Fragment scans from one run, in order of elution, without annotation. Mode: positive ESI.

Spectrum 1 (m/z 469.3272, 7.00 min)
strong (>30%): 469.3299
medium (5-30%): 433.3333 372.8160 320.9703 125.8523 125.0960 97.9736 97.1011 95.0853 81.0698 78.0712 67.0545 57.0703 55.0548

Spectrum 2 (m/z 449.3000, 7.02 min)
strong (>30%): 449.3026
medium (5-30%): 155.0101 136.9993
weak (<5%): 313.2733 265.1496 203.8768 132.8674 109.1008 95.0851 81.0697 67.0545

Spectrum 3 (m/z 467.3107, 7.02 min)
strong (>30%): 467.3126
medium (5-30%): 325.0970 313.2741 245.1253 155.0101 109.1012 95.0857 81.0696 71.0858 67.0545 57.0703
weak (<5%): 300.2988 137.1491 120.9805

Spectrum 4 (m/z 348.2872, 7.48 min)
strong (>30%): 348.2899
medium (5-30%): 293.1377 177.1270 135.0802
weak (<5%): 303.9342 283.9995 275.1254 239.2157 221.0804 198.2450 162.1702 69.8983

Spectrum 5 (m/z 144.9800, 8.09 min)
strong (>30%): 121.9661
medium (5-30%): 103.9555 62.9294
weak (<5%): 144.9821 120.9649 99.0441 98.0963 98.0600 85.0284 84.0807 80.9398 71.0494

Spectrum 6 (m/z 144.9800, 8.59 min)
strong (>30%): 121.9661
medium (5-30%): 144.9821 103.9555 62.9294
weak (<5%): 120.9649 99.0440 84.0809

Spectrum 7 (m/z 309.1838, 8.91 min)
strong (>30%): 309.1844
medium (5-30%): 244.9805 166.0831 90.0579

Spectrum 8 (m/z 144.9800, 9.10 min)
strong (>30%): 121.9660
medium (5-30%): 144.9819 103.9554 62.9294
weak (<5%): 120.9648 84.0809

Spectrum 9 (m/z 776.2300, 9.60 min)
strong (>30%): 359.0279 355.0692 299.0607 285.0093 223.0636 167.0553 91.0573 73.0470
medium (5-30%): 429.0878 371.1003 356.0708 281.0512 225.0423 149.0446

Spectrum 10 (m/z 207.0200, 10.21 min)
strong (>30%): 133.9746 115.9640
medium (5-30%): 184.0013 165.9905 165.1137 156.9905 116.9716
weak (<5%): 148.0874 138.9804 119.0194 109.8978 102.9561 79.9005

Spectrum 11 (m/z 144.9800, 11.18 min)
strong (>30%): 121.9661
medium (5-30%): 144.9820 103.9556 84.0808 62.9294
weak (<5%): 120.9647 116.9718 58.0655

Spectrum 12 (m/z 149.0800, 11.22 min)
strong (>30%): 149.0825
medium (5-30%): 122.0709 108.0557 56.0500

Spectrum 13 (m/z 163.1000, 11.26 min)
strong (>30%): 163.0976
medium (5-30%): 136.0866 123.0787 122.0710
weak (<5%): 146.0710

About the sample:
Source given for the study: C57BL/6N
MS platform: Q Exactive
Extract: methanol-water (1:1)
Material: control food
Latitude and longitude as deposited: 42.06 N, 87.67 W
Time: post stress
Method: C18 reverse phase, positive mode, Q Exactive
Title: ONR Primary - Stool
Keywords: sleep, GNPS, ONR, Stool, Metabolomics
